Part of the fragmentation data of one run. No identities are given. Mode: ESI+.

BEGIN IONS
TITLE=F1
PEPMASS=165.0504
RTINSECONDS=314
165.0502 105
156.0302 83
142.0124 109
138.0166 68
124.0026 77
123.0413 261
122.0295 70
121.0276 999
114.0368 345
111.0410 222
105.0316 460
101.0270 52
97.9888 68
95.0472 98
77.0372 150
65.9662 52
65.0387 100
56.9660 46
END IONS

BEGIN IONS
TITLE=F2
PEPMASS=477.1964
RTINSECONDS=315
477.1967 999
475.3260 44
475.2581 212
474.2503 21
299.1307 29
183.0960 21
153.0880 22
149.0574 28
135.0794 27
133.0959 21
125.0924 56
123.0518 31
121.0641 23
119.0831 25
111.0788 23
109.0972 23
107.0818 26
95.0468 20
END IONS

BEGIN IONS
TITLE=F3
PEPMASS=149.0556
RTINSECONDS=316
149.0563 124
106.0348 74
105.0321 999
95.0472 288
91.0533 33
77.0378 276
END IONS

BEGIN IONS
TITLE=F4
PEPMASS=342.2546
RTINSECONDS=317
342.2556 485
289.1721 32
284.1880 33
283.1824 210
240.2248 147
181.1532 67
163.1432 114
163.0703 234
149.0553 37
144.0974 174
121.0984 69
107.0820 34
105.0314 170
95.0844 48
86.0308 64
85.0272 999
81.0698 36
END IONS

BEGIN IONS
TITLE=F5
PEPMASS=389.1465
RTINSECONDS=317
389.1472 319
149.0553 33
121.0620 193
106.0706 65
105.0676 999
103.0523 56
95.0833 43
93.0682 58
85.0270 66
79.0532 52
END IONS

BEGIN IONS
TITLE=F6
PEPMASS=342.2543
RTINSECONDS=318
342.2545 478
283.1832 143
240.2253 100
181.1539 69
163.1429 93
163.0710 132
157.0444 33
144.0981 165
121.0975 57
111.0766 33
107.0822 36
105.0315 195
95.0832 52
93.0695 31
86.0308 60
85.0272 999
END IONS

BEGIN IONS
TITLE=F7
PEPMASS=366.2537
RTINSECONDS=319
366.2531 557
205.1533 86
187.1417 83
163.1425 80
161.1298 94
157.0472 98
149.0561 160
145.0970 126
144.0979 250
135.1137 77
131.0815 95
121.0977 198
107.0825 149
105.0684 89
105.0332 84
95.0839 89
93.0680 93
85.0266 999
END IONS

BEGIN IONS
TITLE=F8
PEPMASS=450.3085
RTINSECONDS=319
415.2926 279
414.2886 999
340.2625 125
339.2598 659
321.2488 298
254.1947 116
229.1528 129
215.1732 215
213.1580 134
201.1579 317
177.1209 125
175.1429 226
161.1286 157
158.0771 234
149.1290 168
147.1127 145
135.1128 137
133.0976 135
END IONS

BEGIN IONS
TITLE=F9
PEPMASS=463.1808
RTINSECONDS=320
463.1809 999
461.2735 34
461.2350 32
461.1801 16
460.2599 9
348.1035 35
347.1007 202
271.1062 15
233.0708 38
151.0705 8
150.0563 10
149.0556 18
147.1140 10
125.0912 10
121.0966 8
107.0831 8
105.0673 12
105.0314 8
END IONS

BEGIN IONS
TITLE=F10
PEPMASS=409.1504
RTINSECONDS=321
409.1516 999
407.2307 109
257.0375 29
209.1105 37
165.0880 23
163.1042 26
151.0715 36
149.0181 34
147.1137 43
139.0719 24
133.0963 42
133.0624 27
125.0943 42
123.0735 25
121.0598 24
107.0815 23
105.0657 37
105.0319 31
END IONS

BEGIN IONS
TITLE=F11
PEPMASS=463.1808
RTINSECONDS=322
463.1816 999
461.2691 37
461.2405 25
461.1781 10
460.2484 9
348.1048 32
347.1003 206
341.1476 8
339.2586 9
271.1080 7
243.0754 22
233.0719 38
153.0883 8
149.0558 20
147.1128 8
145.0975 9
135.0767 10
125.0913 10
END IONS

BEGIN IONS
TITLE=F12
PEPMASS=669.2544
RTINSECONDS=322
669.2538 999
667.3727 45
667.3063 39
611.2429 54
610.2389 173
609.2361 527
550.2189 99
549.2159 367
490.1979 50
489.1967 189
429.1746 100
407.1949 38
369.1547 47
347.1782 36
287.1569 84
227.1349 126
169.0952 49
165.0877 54
END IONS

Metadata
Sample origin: Homo sapiens
Instrument: maXis
Preparation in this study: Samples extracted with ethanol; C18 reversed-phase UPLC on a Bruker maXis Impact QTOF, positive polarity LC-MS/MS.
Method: C18 RP-UPLC maXis Impact positive mode
Material: feces
Clinical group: healthy late preterm infant
MassIVE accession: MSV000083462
